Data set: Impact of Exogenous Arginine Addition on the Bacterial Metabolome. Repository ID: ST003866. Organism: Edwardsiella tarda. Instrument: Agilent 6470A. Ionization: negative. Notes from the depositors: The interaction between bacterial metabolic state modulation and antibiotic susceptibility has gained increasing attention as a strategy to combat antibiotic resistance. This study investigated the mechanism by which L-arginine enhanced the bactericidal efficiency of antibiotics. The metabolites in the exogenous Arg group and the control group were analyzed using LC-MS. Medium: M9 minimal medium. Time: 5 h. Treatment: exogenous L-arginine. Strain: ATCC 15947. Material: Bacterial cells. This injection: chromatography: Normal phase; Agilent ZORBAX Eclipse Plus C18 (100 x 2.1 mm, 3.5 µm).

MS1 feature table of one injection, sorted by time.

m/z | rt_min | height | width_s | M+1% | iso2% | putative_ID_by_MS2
466.815 | 0.56 | 5.8e6 | 2 | 11 | 36 |
321.872 | 0.56 | 4.9e6 | 9 | - | - |
454.793 | 0.56 | 4.9e6 | 2 | 21 | 52 |
298.942 | 0.56 | 4.8e6 | 3 | - | - |
486.785 | 0.56 | 4.4e6 | 2 | 18 | 22 |
353.847 | 0.56 | 3.7e6 | 2 | - | - |
772.580 | 0.56 | 3.7e6 | 1 | 31 | 38 |
453.785 | 0.57 | 6.9e6 | 4 | - | - |
404.845 | 0.58 | 4.3e6 | 10 | - | - |
326.830 | 0.58 | 9.6e6 | 11 | - | - |
298.835 | 0.59 | 4.1e6 | 9 | - | - |
258.916 | 0.61 | 7.8e6 | 24 | - | - |
182.896 | 0.67 | 4.5e6 | 17 | - | - |
136.909 | 0.67 | 4.3e6 | 21 | - | - |
180.899 | 0.68 | 1.4e7 | 20 | - | - |
192.928 | 0.99 | 6.8e6 | 44 | - | - |
309.856 | 1.07 | 3.7e6 | 31 | - | - |
174.955 | 1.14 | 6.1e7 | 5 | 4 | 1 |
158.978 | 1.14 | 1.3e7 | 5 | - | - |
320.886 | 1.14 | 9.9e6 | 5 | 7 | 34 |
304.914 | 1.14 | 9.1e6 | 4 | 6 | 11 |
365.883 | 1.14 | 5.3e6 | 5 | 8 | - |
288.936 | 1.14 | 5.1e6 | 4 | 14 | 12 |
164.926 | 1.14 | 4.8e6 | 6 | - | - |
146.960 | 1.14 | 4.0e6 | 5 | - | - |
242.943 | 1.14 | 3.8e6 | 10 | 4 | - |
134.864 | 1.23 | 2.0e7 | 7 | - | - |
132.867 | 1.23 | 1.9e7 | 9 | - | - |
136.862 | 1.23 | 6.5e6 | 7 | - | - |
258.916 | 1.23 | 5.2e6 | 6 | 5 | 44 |
128.958 | 1.23 | 4.4e6 | 5 | - | - |
112.984 | 1.24 | 3.3e7 | 6 | 2 | 1 |
207.931 | 1.24 | 2.8e7 | 223 | - | - |
225.897 | 1.24 | 1.3e7 | 18 | 3 | 32 |
197.902 | 1.24 | 6.7e6 | 16 | - | - |
180.972 | 1.24 | 6.6e6 | 4 | 3 | - |
173.925 | 1.25 | 5.2e6 | 10 | - | - |
173.103 | 1.25 | 3.6e6 | 4 | 6 | - |
214.048 | 1.30 | 1.7e7 | 5 | 6 | 1 | C5H13NO6P-
257.819 | 1.30 | 4.3e6 | 5 | - | - |
255.822 | 1.30 | 4.1e6 | 5 | - | - |
160.841 | 1.31 | 1.2e7 | 6 | - | - |
162.838 | 1.31 | 1.1e7 | 6 | 3 | 30 |
197.807 | 1.32 | 6.8e7 | 5 | - | - |
195.810 | 1.32 | 5.5e7 | 5 | - | - |
199.804 | 1.32 | 3.3e7 | 5 | - | - |
201.801 | 1.32 | 7.8e6 | 5 | 3 | 7 |
205.839 | 1.36 | 3.4e7 | 8 | - | - |
207.836 | 1.36 | 3.2e7 | 8 | - | - |
209.833 | 1.36 | 1.1e7 | 8 | - | - |
157.862 | 1.36 | 6.1e6 | 10 | - | - |
215.868 | 1.37 | 1.2e7 | 16 | 2 | 62 |
159.859 | 1.37 | 3.7e6 | 11 | - | - |
224.803 | 1.40 | 8.1e6 | 6 | - | - |
185.021 | 1.40 | 6.4e6 | 5 | 4 | 3 | C4H10O6P-
226.801 | 1.40 | 5.5e6 | 6 | - | - |
316.739 | 1.40 | 3.7e6 | 4 | - | - |
126.904 | 1.41 | 1.5e7 | 8 | - | - |
215.904 | 1.41 | 4.1e6 | 4 | - | - |
142.995 | 1.47 | 5.5e6 | 5 | - | - |
219.931 | 1.48 | 1.3e7 | 4 | 3 | - |
203.936 | 1.48 | 7.0e6 | 4 | - | - |
174.933 | 1.48 | 4.7e6 | 5 | - | - |
199.873 | 1.48 | 4.0e6 | 4 | - | - |
235.926 | 1.50 | 3.9e7 | 207 | 5 | - |
116.927 | 1.55 | 6.0e7 | 47 | - | - |
116.927 | 1.60 | 6.5e7 | 9 | - | - |
117.927 | 1.62 | 8.1e6 | 64 | 7 | - |
134.893 | 1.63 | 3.7e6 | 24 | - | - |
115.920 | 1.64 | 1.2e7 | 22 | - | - |
173.925 | 1.64 | 5.8e6 | 12 | - | - |
217.865 | 1.64 | 4.2e6 | 15 | - | - |
215.868 | 1.65 | 6.6e6 | 15 | - | - |
144.922 | 1.65 | 5.8e6 | 20 | - | - |
261.851 | 1.65 | 3.7e6 | 138 | - | - |
112.980 | 1.74 | 6.3e6 | 2 | - | - |
248.960 | 1.76 | 1.9e7 | 7 | 5 | - | C4F6NaO4-
333.877 | 1.77 | 3.7e6 | 6 | - | - |
112.985 | 1.78 | 1.1e9 | 9 | 0 | - |
226.978 | 1.78 | 3.7e7 | 6 | 5 | 1 | C4HF6O4-
113.987 | 1.78 | 2.6e7 | 9 | - | - |
411.892 | 1.78 | 5.5e6 | 4 | 10 | - |
351.843 | 1.79 | 4.5e6 | 8 | - | - |
180.972 | 1.80 | 3.8e6 | 198 | - | - |
212.910 | 1.81 | 4.1e6 | 10 | - | - |
309.900 | 1.83 | 7.7e6 | 9 | 12 | - |
112.981 | 1.83 | 9.9e6 | 3 | - | - |
113.008 | 1.85 | 5.3e6 | 3 | - | - |
273.827 | 1.88 | 4.8e6 | 10 | - | - |
275.824 | 1.88 | 4.4e6 | 14 | - | - |
112.981 | 1.88 | 6.1e6 | 3 | - | - |
112.963 | 1.88 | 5.9e6 | 6 | - | - |
285.908 | 1.89 | 4.5e6 | 239 | - | - |
112.981 | 1.92 | 6.3e6 | 3 | - | - |
112.992 | 1.95 | 4.8e6 | 2 | - | - |
197.807 | 1.95 | 4.1e6 | 25 | - | - |
116.927 | 2.11 | 5.3e7 | 7 | 0 | - |
117.927 | 2.11 | 6.5e6 | 176 | - | - |
112.989 | 2.11 | 3.8e6 | 2 | - | - |
112.989 | 2.13 | 3.7e6 | 7 | - | - |
